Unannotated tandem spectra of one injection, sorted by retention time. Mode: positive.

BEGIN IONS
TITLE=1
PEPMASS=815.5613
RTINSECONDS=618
157.1037 1
184.0722 4
215.1439 1
233.1780 1
337.1079 1
389.2549 1
447.2927 2
505.3389 2
621.4169 1
679.4627 2
680.4641 1
795.5383 1
815.5622 100
END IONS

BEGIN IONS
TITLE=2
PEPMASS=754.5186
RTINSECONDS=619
87.0444 24
117.0877 27
417.2441 41
475.2912 33
733.4910 100
733.9749 36
734.4983 31
END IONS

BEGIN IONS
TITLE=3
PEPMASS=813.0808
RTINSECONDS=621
99.0825 34
117.0918 80
175.1326 52
184.0740 100
186.1249 57
389.2502 42
447.2931 78
448.2962 37
563.3781 55
564.3915 41
621.4164 64
679.4634 35
727.9664 34
795.5359 34
END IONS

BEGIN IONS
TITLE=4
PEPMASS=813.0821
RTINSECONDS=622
175.1325 21
184.0743 100
186.1204 26
389.2508 32
447.2906 32
505.3301 54
621.4131 33
738.5190 22
795.5402 31
END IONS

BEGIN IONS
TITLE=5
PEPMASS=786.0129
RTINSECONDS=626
87.0438 2
184.0727 9
284.8160 3
591.3712 2
649.4072 2
707.4476 2
762.5085 4
763.0180 3
786.0161 100
END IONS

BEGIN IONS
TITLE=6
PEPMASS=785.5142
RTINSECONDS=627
184.0714 3
200.1223 3
284.8182 1
417.2420 2
475.2856 1
533.3517 1
591.3729 1
649.4166 1
707.4514 1
762.5091 4
763.0180 5
763.5063 1
765.4994 1
785.5148 100
END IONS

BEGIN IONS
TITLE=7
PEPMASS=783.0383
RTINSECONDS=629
87.0439 62
145.0840 36
184.0754 60
203.1273 36
417.2475 38
533.3340 80
591.3694 39
707.4477 44
708.4521 35
762.5085 84
763.0165 100
763.5112 57
781.5118 37
END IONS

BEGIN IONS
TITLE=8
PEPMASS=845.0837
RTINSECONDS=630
117.0916 2
175.1314 1
389.2618 1
447.3003 3
505.3395 2
563.3927 2
621.4219 1
679.4520 1
737.5080 1
795.5529 2
843.5639 7
845.0842 100
END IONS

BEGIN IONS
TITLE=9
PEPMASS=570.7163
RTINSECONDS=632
570.0479 11
570.3808 6
570.7188 100
571.0539 89
END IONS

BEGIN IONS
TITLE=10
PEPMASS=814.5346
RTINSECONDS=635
87.0470 2
417.2457 4
475.2890 3
591.3706 3
765.4922 3
791.5252 2
792.0376 4
814.5344 100
END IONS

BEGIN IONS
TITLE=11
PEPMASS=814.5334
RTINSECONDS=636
203.1288 1
320.2184 1
341.1891 1
359.2057 1
417.2375 2
475.2911 3
533.3295 3
649.4163 1
707.4548 2
791.5339 2
792.0203 3
814.5363 100
END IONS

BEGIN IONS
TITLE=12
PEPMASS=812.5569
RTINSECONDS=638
87.0449 46
99.0775 61
203.1273 42
417.2475 63
475.2860 84
533.3408 48
591.3782 62
649.4033 58
707.4692 50
765.5096 49
766.5117 37
791.5478 100
792.0266 73
792.5389 50
END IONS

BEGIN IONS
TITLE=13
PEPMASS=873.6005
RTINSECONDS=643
115.0755 2
117.0916 1
157.1081 1
175.1325 1
186.1245 1
389.2585 1
447.2964 1
505.3313 2
506.3424 1
563.3809 1
621.4324 1
679.4697 2
737.5068 2
873.6023 100
END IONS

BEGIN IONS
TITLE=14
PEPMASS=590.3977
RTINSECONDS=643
310.3180 4
311.3118 3
587.5474 6
588.5555 4
590.4002 100
END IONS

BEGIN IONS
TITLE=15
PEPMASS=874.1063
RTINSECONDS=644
117.0912 1
157.1038 1
175.1322 1
215.1431 1
389.2511 2
447.3021 2
505.3286 2
563.3768 2
621.4232 2
679.4556 2
737.5001 2
795.5499 1
872.5976 6
874.1053 100
END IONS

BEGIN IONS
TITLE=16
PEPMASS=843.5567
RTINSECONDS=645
87.0442 2
200.1248 2
417.2485 2
475.2818 1
533.3288 2
591.3761 2
649.4150 2
707.4655 2
765.4894 2
820.5427 3
821.0577 2
841.0682 1
841.5791 2
843.5555 100
END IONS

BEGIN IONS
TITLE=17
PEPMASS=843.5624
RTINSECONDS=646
87.0443 3
200.1208 2
261.1682 1
417.2467 2
475.2863 3
476.2911 1
533.3267 2
591.3704 3
649.4030 2
650.4124 1
820.5314 2
821.0516 2
841.5792 1
843.5571 100
END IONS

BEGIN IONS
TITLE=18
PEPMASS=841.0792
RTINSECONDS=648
87.0446 100
175.1340 39
203.1261 39
417.2422 59
475.2889 60
533.3296 49
591.3730 38
592.3712 41
649.4162 76
707.4564 67
820.5531 68
821.5432 38
824.5463 46
END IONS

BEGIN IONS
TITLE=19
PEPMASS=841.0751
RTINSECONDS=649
117.0918 60
417.2417 92
475.2850 97
533.3261 98
591.3760 100
707.4554 87
820.5465 98
821.0623 70
821.5536 69
823.5459 73
END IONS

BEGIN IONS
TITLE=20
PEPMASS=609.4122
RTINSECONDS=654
146.9129 4
308.2969 4
389.2522 4
607.5364 9
609.4137 100
END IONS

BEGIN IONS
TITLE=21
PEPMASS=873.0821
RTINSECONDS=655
87.0468 3
200.1149 2
359.2075 2
417.2527 2
475.2894 3
533.3348 2
534.3428 2
591.3770 2
649.3995 2
766.5004 2
870.1107 2
870.5758 2
871.1021 2
873.0794 100
END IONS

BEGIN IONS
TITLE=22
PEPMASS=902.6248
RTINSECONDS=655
186.1229 3
389.2443 3
505.3358 2
621.4217 2
622.4225 3
679.4725 2
737.4957 2
795.5403 2
853.5886 2
873.0685 2
902.6218 100
END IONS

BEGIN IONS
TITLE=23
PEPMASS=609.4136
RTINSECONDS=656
280.2628 4
308.2938 2
310.3099 4
447.2964 3
505.3459 3
607.3695 2
607.5267 3
609.4119 100
END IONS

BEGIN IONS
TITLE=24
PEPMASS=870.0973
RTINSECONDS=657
87.0447 72
417.2438 83
475.2915 95
533.3273 67
591.3691 73
649.4185 88
650.4106 65
707.4503 62
765.4958 99
823.5379 100
849.5697 69
850.0820 88
867.0988 55
870.0930 60
END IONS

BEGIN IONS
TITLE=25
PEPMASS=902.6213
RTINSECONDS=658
99.0798 1
117.0927 2
175.1331 2
186.1232 2
233.1754 2
244.1659 1
447.2906 2
505.3387 2
563.3796 2
621.4241 2
795.5481 1
873.0810 2
900.1314 1
902.6224 100
END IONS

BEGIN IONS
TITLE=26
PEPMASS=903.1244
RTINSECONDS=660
117.0904 2
157.1250 2
389.2519 2
447.2856 1
505.3335 3
563.3743 2
564.3846 1
621.4158 1
679.4506 2
737.4969 1
795.5487 1
900.6234 1
901.6136 4
903.1240 100
END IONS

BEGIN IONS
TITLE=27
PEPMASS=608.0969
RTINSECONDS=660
331.2129 68
371.2402 64
380.2479 83
389.2503 93
409.2638 74
438.2909 51
447.2927 100
505.3387 73
605.0678 80
605.4255 53
END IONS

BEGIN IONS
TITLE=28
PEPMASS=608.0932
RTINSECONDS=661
135.0035 85
447.2960 94
605.4371 100
END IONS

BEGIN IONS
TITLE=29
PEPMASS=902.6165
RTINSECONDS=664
186.1290 2
203.1286 3
258.1639 2
417.2469 2
475.2917 2
533.3350 2
563.3773 2
591.3602 2
708.4593 2
878.5946 2
899.1232 2
899.6199 2
900.2276 2
902.6107 100
END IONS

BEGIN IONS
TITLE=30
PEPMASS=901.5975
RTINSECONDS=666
87.0436 1
157.1229 1
200.1223 2
417.2431 2
475.2914 3
533.3249 3
591.3786 2
649.4131 1
707.4682 1
823.5392 1
879.5845 1
899.1233 3
899.6237 2
901.6006 100
END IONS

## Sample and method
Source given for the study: food metagenome
MS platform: maXis
Study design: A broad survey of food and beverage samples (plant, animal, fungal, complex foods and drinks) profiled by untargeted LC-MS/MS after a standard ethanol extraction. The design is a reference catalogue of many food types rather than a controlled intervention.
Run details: setting: solid material, frozen; material: Cheese_cow_semi_hard_or_soft; method: C18 reverse phase UHPLC, ESI positive, Bruker maXis impact HD; extract: ethanol-water (19:1)
Title: GFOP - Food - Beverage - Data set 1
Accession: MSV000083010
